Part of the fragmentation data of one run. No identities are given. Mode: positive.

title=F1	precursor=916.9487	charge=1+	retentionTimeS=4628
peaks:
80.948(201); 90.977(651); 146.982(77); 158.964(462); 198.957(68);
216.923(338); 226.952(795); 305.820(89); 319.834(200); 337.844(186);
351.860(83); 364.741(71); 381.871(372); 395.887(999); 409.901(676);
427.913(90); 440.794(205); 454.808(240); 470.805(148); 484.820(200);
498.832(95); 512.851(198)

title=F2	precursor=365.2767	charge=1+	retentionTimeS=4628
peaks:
67.081(80); 80.949(149); 82.945(124); 90.977(388); 158.964(83);
203.053(119); 203.882(87); 225.886(156); 250.893(129); 254.889(90);
266.248(358); 267.251(95); 268.904(95); 281.821(138); 297.814(113);
304.223(999); 308.809(236); 309.815(118); 322.903(246); 326.818(111);
340.912(503); 341.911(106)

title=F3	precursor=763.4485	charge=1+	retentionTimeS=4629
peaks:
66.883(82); 80.949(48); 90.977(157); 120.966(102); 158.964(132);
164.008(102); 176.993(46); 198.974(999); 216.923(93); 216.985(89);
218.920(154); 226.952(292); 299.196(54); 435.188(121); 487.244(70);
509.225(61); 621.484(42); 623.498(48); 763.444(330)

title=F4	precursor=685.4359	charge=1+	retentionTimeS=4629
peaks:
62.975(12); 62.982(29); 73.888(13); 80.948(120); 82.945(56);
90.977(309); 95.086(12); 158.964(179); 162.115(13); 198.957(23);
208.891(30); 216.922(296); 218.920(285); 226.951(376); 386.324(13);
405.711(13); 442.352(13); 536.667(14); 685.435(999)

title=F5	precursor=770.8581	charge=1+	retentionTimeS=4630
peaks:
80.949(66); 90.977(350); 158.965(328); 184.074(129); 216.924(192);
226.952(958); 307.136(105); 362.928(60); 454.724(105); 468.740(425);
480.764(92); 481.760(122); 482.756(999); 483.758(113); 495.774(77);
496.772(772); 497.770(75); 498.749(141); 510.785(60); 516.760(122);
572.825(158); 578.799(62)

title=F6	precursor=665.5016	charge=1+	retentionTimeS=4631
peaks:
62.983(43); 80.949(57); 90.977(168); 130.003(221); 148.014(999);
158.965(102); 198.957(167); 216.923(77); 226.952(154); 500.484(32);
516.652(32); 530.668(40); 540.478(577); 541.479(84); 548.677(115);
549.673(37); 558.488(723); 559.492(116); 562.694(49)

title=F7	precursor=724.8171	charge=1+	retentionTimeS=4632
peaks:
80.948(151); 90.977(516); 158.964(281); 198.956(170); 216.923(256);
226.951(334); 454.721(557); 468.738(999); 482.754(926); 484.733(192);
502.745(185); 504.778(350); 505.752(154); 519.767(184); 544.790(191);
548.674(172); 549.811(167); 556.719(224); 562.690(320); 576.705(382);
590.724(349); 592.702(142)

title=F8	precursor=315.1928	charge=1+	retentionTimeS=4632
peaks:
51.941(35); 62.982(68); 66.919(53); 84.081(36); 102.949(68);
116.964(54); 144.995(40); 163.005(83); 215.089(37); 218.191(47);
220.884(34); 240.232(60); 254.212(999); 254.248(450); 255.158(62);
255.214(56); 255.251(39); 268.264(58); 269.267(374); 270.242(74);
270.270(54); 308.808(44)

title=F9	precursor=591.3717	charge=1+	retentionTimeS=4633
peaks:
62.982(10); 80.948(60); 82.945(12); 90.977(114); 158.963(54);
181.927(8); 216.922(37); 218.918(11); 226.951(50); 387.010(11);
455.240(12); 491.282(10); 545.362(49); 591.371(999)

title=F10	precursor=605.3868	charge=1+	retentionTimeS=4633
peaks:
80.948(53); 90.977(41); 128.954(19); 158.964(29); 206.894(22);
216.922(118); 226.951(36); 605.387(999)

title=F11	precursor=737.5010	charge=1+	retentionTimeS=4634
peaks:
62.983(17); 80.949(42); 90.977(200); 95.086(11); 120.966(19);
146.982(17); 155.184(10); 158.964(118); 164.009(36); 198.957(16);
198.975(39); 216.923(62); 218.920(19); 226.951(137); 301.183(10);
339.158(10); 357.748(10); 437.927(10); 494.740(14); 560.697(11);
681.932(11); 737.503(999)

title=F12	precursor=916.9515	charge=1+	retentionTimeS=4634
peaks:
80.948(205); 90.977(753); 158.964(512); 198.957(76); 216.923(407);
226.951(999); 319.834(179); 323.829(84); 337.844(191); 350.853(67);
351.860(229); 364.868(80); 381.870(458); 395.886(885); 409.901(729);
427.915(67); 440.791(166); 454.806(134); 456.785(192); 470.802(81);
484.818(89); 512.847(227)

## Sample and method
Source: Bathymodiolus gladius
MS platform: Q Exactive
Preparation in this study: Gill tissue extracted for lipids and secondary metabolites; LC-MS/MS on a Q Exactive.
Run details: material: gill tissue
Study: Bathymodiolus comp
